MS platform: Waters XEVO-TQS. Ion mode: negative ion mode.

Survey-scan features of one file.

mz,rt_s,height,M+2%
173.172,26,2.7e6,-
172.020,29,8.1e6,-
171.700,32,8.4e6,-
172.212,32,5.3e6,-
172.276,32,4.3e6,-
171.380,32,3.7e6,-
117.217,32,1.9e6,-
179.959,34,1.3e7,-
254.606,34,7.9e6,-
180.279,34,7.5e6,-
478.403,34,7.1e6,-
172.148,34,6.8e6,-
256.270,34,4.5e6,-
256.462,34,4.4e6,-
159.024,34,3.7e6,-
158.896,34,3.4e6,-
92.695,34,3.2e6,-
89.110,34,2.9e6,-
498.951,34,2.8e6,-
255.758,34,2.7e6,-
227.078,34,2.3e6,-
478.851,34,2.2e6,-
264.913,34,1.8e6,-
479.491,34,1.7e6,-
169.203,34,1.6e6,-
171.508,37,6.4e6,-
158.832,37,3.2e6,-
158.703,37,3.1e6,-
499.015,37,2.9e6,-
159.152,37,2.8e6,-
159.088,37,2.6e6,-
120.802,37,2.6e6,-
158.768,37,2.4e6,-
265.361,37,2.3e6,-
126.052,37,2.0e6,-
165.874,40,1.3e8,-
165.746,40,1.3e8,-
165.618,40,1.3e8,-
166.194,40,1.2e8,-
283.158,40,2.7e7,-
283.222,40,2.6e7,-
282.902,40,2.6e7,-
283.094,40,2.6e7,-
282.966,40,2.5e7,-
283.350,40,2.4e7,-
282.838,40,2.2e7,-
283.030,40,2.2e7,-
283.286,40,2.2e7,-
283.414,40,2.1e7,-
283.478,40,1.8e7,-
282.774,40,1.7e7,-
282.710,40,1.4e7,-
283.542,40,1.2e7,-
282.646,40,1.1e7,-
283.606,40,9.6e6,-
280.981,40,6.0e6,-
283.734,40,5.8e6,-
284.310,40,5.6e6,-
283.670,40,5.6e6,-
283.990,40,5.3e6,-
284.374,40,5.2e6,-
284.246,40,5.1e6,-
284.118,40,5.0e6,-
283.926,40,5.0e6,-
284.438,40,4.9e6,-
283.798,40,4.4e6,-
283.862,40,4.1e6,-
282.582,40,4.1e6,-
280.661,40,3.6e6,-
168.627,40,3.5e6,-
172.404,40,3.0e6,-
168.691,40,2.7e6,-
134.887,40,2.7e6,-
284.502,40,2.5e6,-
256.398,40,2.4e6,-
255.182,42,2.8e7,-
255.246,42,2.4e7,-
254.734,42,2.0e7,-
254.862,42,1.9e7,-
254.798,42,1.7e7,-
279.189,42,9.6e6,-
256.334,42,5.8e6,-
256.078,42,5.7e6,-
255.950,42,3.9e6,-
117.025,42,3.2e6,-
134.695,42,2.4e6,-
137.128,42,2.1e6,-
159.216,42,2.0e6,-
171.828,45,9.2e6,-
171.764,45,8.0e6,-
171.636,45,6.3e6,-
117.089,45,3.5e6,-
134.823,45,2.6e6,-
498.311,45,2.6e6,-
136.744,45,2.4e6,-
134.759,45,2.4e6,-
172.340,45,2.3e6,-
171.892,47,8.8e6,-
171.956,47,8.1e6,-
172.468,47,2.8e6,-
158.639,47,2.7e6,-
158.511,47,2.5e6,-
116.512,47,2.2e6,-
134.503,47,2.1e6,-
134.631,47,2.0e6,-
146.603,47,2.0e6,-
135.143,47,1.7e6,-
171.444,50,5.3e6,-
116.897,50,4.0e6,-
92.888,50,3.0e6,-
135.015,50,3.0e6,-
158.447,50,2.2e6,-
194.876,50,2.0e6,-
135.079,50,1.9e6,-
266.577,50,1.6e6,-
172.084,53,7.5e6,-
158.575,53,2.8e6,-
146.731,53,2.8e6,-
478.787,53,2.1e6,-
173.236,53,1.6e6,-
171.572,55,6.8e6,-
62.219,55,4.4e6,-
61.515,55,3.3e6,-
147.115,55,2.6e6,-
269.010,55,1.8e6,-
89.174,55,1.7e6,-
136.104,55,1.6e6,-
171.316,58,2.7e6,-
243.787,58,1.8e6,-
158.960,61,2.7e6,-
449.597,61,2.3e6,-
264.721,61,2.1e6,-
324.897,61,1.7e6,-
92.823,63,2.2e6,-
156.975,63,1.7e6,-
61.835,66,6.2e6,-
61.899,66,5.5e6,-
172.724,66,3.0e6,-
201.214,66,1.8e6,-
498.439,69,3.0e6,-
146.987,69,2.6e6,-
147.051,69,2.2e6,-
88.854,71,1.9e6,-
479.235,71,1.8e6,-
119.073,71,1.7e6,-
267.154,71,1.7e6,-
451.582,74,2.4e6,-
147.179,74,2.4e6,-
168.563,74,1.8e6,-
152.109,74,1.7e6,-
136.232,74,1.6e6,-
325.153,74,1.6e6,-
172.532,76,1.8e6,-
92.631,79,1.8e6,-
284.246,82,2.3e6,-
216.386,82,2.2e6,-
264.913,82,1.7e6,-
61.771,84,5.9e6,-
146.603,84,2.4e6,-
284.374,84,1.7e6,-
477.699,87,3.0e6,-
146.923,87,2.8e6,-
264.785,87,2.0e6,-
135.847,87,1.9e6,-
135.975,87,1.9e6,-
61.451,87,1.8e6,-
61.579,90,4.5e6,-
264.849,90,2.5e6,-
267.025,90,2.3e6,-
232.967,90,2.1e6,-
180.471,90,2.1e6,-
121.122,90,2.0e6,-
92.888,90,1.9e6,-
498.503,92,2.3e6,-
168.883,95,2.6e6,-
266.769,95,2.5e6,-
284.310,95,2.1e6,-
120.994,95,2.0e6,-
156.847,95,1.6e6,-
478.723,98,2.4e6,-
174.773,98,2.1e6,-
269.074,98,1.9e6,-
124.131,98,1.7e6,-
172.404,100,1.8e6,-
118.753,100,1.8e6,-
151.597,100,1.6e6,-
62.091,103,6.1e6,-
165.106,103,3.6e6,-
451.582,103,2.6e6,-
88.598,103,2.1e6,-
88.726,103,2.0e6,-
284.182,103,2.0e6,-
172.532,103,1.6e6,-
168.563,105,1.6e6,-
168.819,108,2.2e6,-
158.703,108,1.8e6,-
171.124,108,1.7e6,-
124.067,111,2.1e6,-
266.897,111,2.0e6,-
478.979,111,1.9e6,-
123.875,111,1.7e6,-
61.707,113,5.5e6,-
478.851,113,2.4e6,-
58.442,119,2.9e6,-
168.947,119,2.4e6,-
265.169,119,2.3e6,-
265.105,119,2.0e6,-
478.915,121,2.0e6,-
499.143,124,2.2e6,-
89.238,124,1.9e6,-
269.138,124,1.8e6,-
576.148,124,1.7e6,-
284.246,124,1.6e6,-
62.027,127,6.5e6,-
61.643,129,4.8e6,-
498.311,129,1.7e6,-
152.301,132,1.6e6,-
479.107,134,2.4e6,-
114.656,134,1.8e6,-
451.646,134,1.7e6,-
283.798,134,1.6e6,-
170.740,137,2.4e6,-
232.775,137,1.7e6,-
266.705,137,1.7e6,-
136.040,140,2.2e6,-
169.011,140,2.2e6,-
121.122,140,2.1e6,-
89.174,142,2.3e6,-
478.275,145,3.8e6,-
120.610,145,2.0e6,-
136.808,145,2.0e6,-
216.386,145,1.7e6,-
140.457,148,3.0e6,-
117.153,150,1.9e6,-
88.662,153,2.3e6,-
156.911,153,2.1e6,-
170.676,153,1.8e6,-
267.025,153,1.7e6,-
156.719,153,1.7e6,-
499.015,156,2.3e6,-
136.744,156,2.1e6,-
92.695,156,1.9e6,-
151.853,158,2.1e6,-
180.471,158,2.1e6,-
170.996,158,1.9e6,-
158.960,158,1.7e6,-
256.206,161,1.6e6,-
498.951,163,2.5e6,-
170.548,163,2.2e6,-
157.103,163,1.7e6,-
89.302,166,1.6e6,-
255.822,169,2.5e6,-
92.823,169,2.4e6,-
93.208,169,1.7e6,-
498.439,169,1.7e6,-
156.783,169,1.6e6,-
88.854,171,2.8e6,-
170.804,171,1.7e6,-
146.667,174,3.2e6,-
146.859,174,3.2e6,-
146.795,174,2.6e6,-
479.043,174,1.8e6,-
217.027,179,5.9e6,-
217.219,179,4.9e6,-
267.089,179,2.6e6,-
120.994,179,2.0e6,-
241.162,179,1.9e6,-
478.979,179,1.8e6,-
165.170,182,3.5e6,-
137.064,182,2.2e6,-
136.680,182,2.0e6,-
256.398,184,1.7e6,-
156.975,184,1.6e6,-
498.631,187,2.1e6,-
284.054,187,1.7e6,-
147.244,190,2.0e6,-
124.003,190,1.6e6,-
146.923,192,2.8e6,-
168.691,192,2.1e6,-
284.118,192,1.6e6,-
62.283,195,2.7e6,-
152.109,195,2.3e6,-
89.046,195,2.1e6,-
451.582,195,2.0e6,-
451.454,195,1.8e6,-
62.155,198,5.7e6,-
152.237,198,2.4e6,-
147.115,198,2.4e6,-
88.790,198,2.3e6,-
233.031,198,1.7e6,-
151.789,198,1.7e6,-
61.963,200,6.3e6,-
169.139,200,2.4e6,-
156.975,200,2.0e6,-
135.975,200,1.8e6,-
118.945,203,2.2e6,-
233.096,203,1.7e6,-
499.079,206,2.0e6,-
232.967,206,1.7e6,-
119.137,208,2.7e6,-
117.089,208,2.5e6,-
61.451,208,2.4e6,-
151.661,208,2.2e6,-
123.875,211,1.8e6,-
255.630,211,1.7e6,-
146.731,213,3.2e6,-
88.726,213,2.1e6,-
89.110,213,2.0e6,-
136.040,213,1.9e6,-
88.918,216,2.3e6,-
186.937,216,2.0e6,-
136.808,219,2.6e6,-
264.977,219,2.3e6,-
156.655,221,1.7e6,-
255.502,224,4.3e6,-
267.089,224,1.8e6,-
127.973,227,2.3e6,-
93.272,227,1.7e6,-
266.833,229,1.9e6,-
118.753,229,1.6e6,-
136.168,229,1.6e6,-
152.045,232,2.1e6,-
478.915,232,1.7e6,-
187.129,232,1.6e6,-
498.375,237,2.0e6,-
88.598,237,1.7e6,-
115.168,240,2.6e6,-
498.503,240,2.2e6,-
88.662,240,2.0e6,-
201.086,240,1.8e6,-
265.105,240,1.6e6,-
187.193,245,1.7e6,-
169.075,245,1.6e6,-
341.029,245,1.6e6,-
146.795,250,2.3e6,-
232.583,250,1.7e6,-
267.282,253,1.9e6,-
147.179,256,2.1e6,-
147.244,256,2.0e6,-
120.930,258,2.9e6,-
116.833,258,1.8e6,-
120.546,258,1.6e6,-
127.717,258,1.6e6,-
164.529,261,2.9e6,-
164.465,261,2.6e6,-
210.945,261,1.8e6,-
283.478,264,2.9e6,-
121.058,264,2.5e6,-
127.588,264,1.6e6,-
256.206,266,2.2e6,-
128.101,266,2.0e6,-
156.847,266,1.9e6,-
256.142,266,1.8e6,-
121.186,269,2.6e6,-
120.738,269,2.3e6,-
255.694,269,2.1e6,-
165.106,271,7.0e6,-
165.234,271,4.4e6,-
116.704,271,2.1e6,-
121.314,271,1.9e6,-
136.744,271,1.8e6,-
498.503,271,1.7e6,-
116.640,271,1.6e6,-
165.042,274,6.2e6,-
340.965,274,1.9e6,-
168.819,274,1.8e6,-
136.808,274,1.7e6,-
164.850,277,5.2e6,-
164.786,277,4.9e6,-
121.250,277,3.3e6,-
121.122,277,2.3e6,-
137.000,277,2.0e6,-
135.847,277,1.8e6,-
164.914,279,6.9e6,-
164.658,279,5.4e6,-
498.631,279,1.8e6,-
240.906,279,1.6e6,-
136.872,282,2.5e6,-
94.872,282,1.6e6,-
165.426,285,2.2e6,-
137.256,285,1.7e6,-
150.509,287,3.9e6,-
114.848,287,2.4e6,-
120.866,287,2.3e6,-
115.232,287,2.2e6,-
164.722,290,5.5e6,-
178.422,290,2.0e6,-
117.153,290,1.7e6,-
147.051,293,3.1e6,-
147.115,293,2.5e6,-
478.659,295,1.8e6,-
146.987,298,2.3e6,-
146.603,298,2.1e6,-
187.129,298,1.8e6,-
200.894,298,1.8e6,-
127.717,298,1.6e6,-
187.065,300,2.1e6,-
340.901,300,1.9e6,-
94.680,300,1.8e6,-
187.001,303,2.4e6,-
